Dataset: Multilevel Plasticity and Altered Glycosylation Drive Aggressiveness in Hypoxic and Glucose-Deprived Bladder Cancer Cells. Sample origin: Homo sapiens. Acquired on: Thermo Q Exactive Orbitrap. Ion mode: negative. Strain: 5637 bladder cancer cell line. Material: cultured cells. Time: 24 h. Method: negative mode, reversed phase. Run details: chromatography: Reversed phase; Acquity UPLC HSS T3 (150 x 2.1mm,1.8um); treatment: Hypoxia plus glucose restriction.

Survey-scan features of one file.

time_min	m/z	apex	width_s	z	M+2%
8.92	740.5014	6.0e4	105	-	-
8.92	291.1611	5.3e4	75	-	-
8.94	129.9750	3.7e5	331	-	-
8.94	719.5374	1.3e5	138	1	-
8.94	323.2602	7.1e4	7	-	-
8.94	117.0199	6.4e4	26	-	-
8.96	299.2600	3.2e5	9	1	-
8.96	211.9467	1.2e5	53	-	-
8.96	213.9957	1.1e5	37	-	-
8.98	132.9910	4.9e5	187	-	-
8.98	182.9853	2.4e5	24	-	-
8.98	748.5165	2.2e5	161	-	-
8.98	853.5822	5.1e4	99	-	-
8.98	145.9231	5.1e4	42	-	-
8.98	158.0276	4.5e4	38	-	-
9.01	347.2603	2.1e5	5	-	-
9.01	264.1614	1.1e5	23	-	-
9.01	132.9954	8.3e4	97	-	-
9.01	270.2164	6.2e4	5	-	-
9.01	210.9837	4.9e4	140	-	-
9.03	134.0465	9.2e4	201	-	-
9.03	131.9883	4.8e4	61	-	-
9.03	119.9252	4.2e4	47	-	-
9.05	136.0621	2.1e5	120	-	-
9.05	249.1502	1.9e5	7	-	-
9.05	883.5377	8.9e4	173	-	-
9.05	184.9270	4.2e4	39	-	-
9.07	229.9697	1.8e5	51	-	-
9.07	258.1507	1.6e5	7	-	-
9.07	377.2741	7.3e4	142	-	-
9.07	548.2990	5.9e4	5	-	-
9.10	747.5688	5.8e5	115	-	-
9.10	250.0563	3.1e5	55	1	-
9.10	249.1866	1.0e5	5	-	-
9.10	101.9799	7.6e4	58	-	-
9.12	282.0628	8.8e4	39	-	-
9.14	803.5669	1.5e5	139	-	-
9.14	263.2024	7.9e4	8	-	-
9.16	189.8615	4.1e4	41	-	-
9.19	245.8953	1.2e5	49	-	-
9.19	182.9803	1.2e5	93	-	-
9.19	216.8809	9.4e4	56	-	-
9.19	333.2212	5.9e4	12	-	-
9.19	130.9862	4.6e4	11	-	-
9.21	297.2443	3.5e5	10	1	-
9.21	748.5714	2.5e5	108	-	-
9.21	585.3541	1.8e5	8	1	-
9.21	213.1861	1.7e5	10	-	-
9.21	558.3348	1.2e5	8	-	-
9.21	356.9767	6.0e4	143	-	-
9.23	109.0510	4.7e5	135	-	-
9.23	121.9432	1.3e5	124	-	-
9.26	243.8998	2.9e5	78	-	-
9.26	213.8794	6.2e4	23	-	-
9.26	192.8402	5.6e4	61	-	-
9.26	251.1331	4.5e4	15	-	-
9.28	225.1862	1.9e5	11	-	-
9.28	173.8286	1.2e5	65	-	-
9.28	190.8427	5.6e4	22	-	-
9.30	218.8767	5.0e4	76	-	-
9.30	738.5419	4.2e4	97	-	-
9.32	802.5637	3.0e5	156	-	-
9.32	403.2503	1.4e5	5	-	-
9.32	271.1922	6.9e4	5	-	-
9.32	257.2129	6.1e4	12	-	-
9.32	112.9901	5.8e4	15	-	-
9.32	506.3261	4.3e4	5	-	-
9.35	358.9737	1.0e5	116	-	-
9.35	211.1340	6.4e4	23	-	-
9.35	146.9742	4.3e4	11	-	-
9.37	257.8198	5.9e5	23	-	-
9.37	269.2130	3.4e5	8	1	-
9.37	201.9060	1.1e5	84	-	-
9.37	182.9961	7.8e4	46	-	-
9.37	360.9710	6.3e4	164	-	-
9.37	253.8274	4.5e4	14	-	-
9.39	255.8228	5.4e5	23	-	-
9.39	171.8311	5.1e5	66	-	-
9.39	182.0681	2.5e5	120	-	-
9.39	259.8169	1.9e5	20	-	-
9.39	176.8745	5.3e4	54	-	-
9.41	737.5392	8.0e4	116	-	-
9.41	219.8456	4.8e4	22	-	-
9.44	183.0008	1.5e5	22	-	-
9.44	112.9912	1.3e5	22	-	-
9.44	146.9605	8.5e4	16	-	-
9.46	153.8680	6.0e5	48	-	-
9.46	271.2287	5.3e5	7	1	-
9.46	155.8651	3.7e5	46	-	-
9.46	201.8020	2.2e5	30	-	-
9.46	193.8155	1.1e5	33	-	-
9.46	392.9350	6.5e4	75	-	-
9.46	157.8621	6.0e4	39	-	-
9.46	594.3798	4.1e4	8	-	-
9.48	182.9735	1.5e5	20	-	-
9.48	146.9547	8.1e4	19	-	-
9.48	154.8681	7.3e4	42	-	-
9.48	224.8271	4.6e4	39	-	-
9.50	198.8082	4.8e4	28	-	-
9.53	394.9321	5.6e4	68	-	-
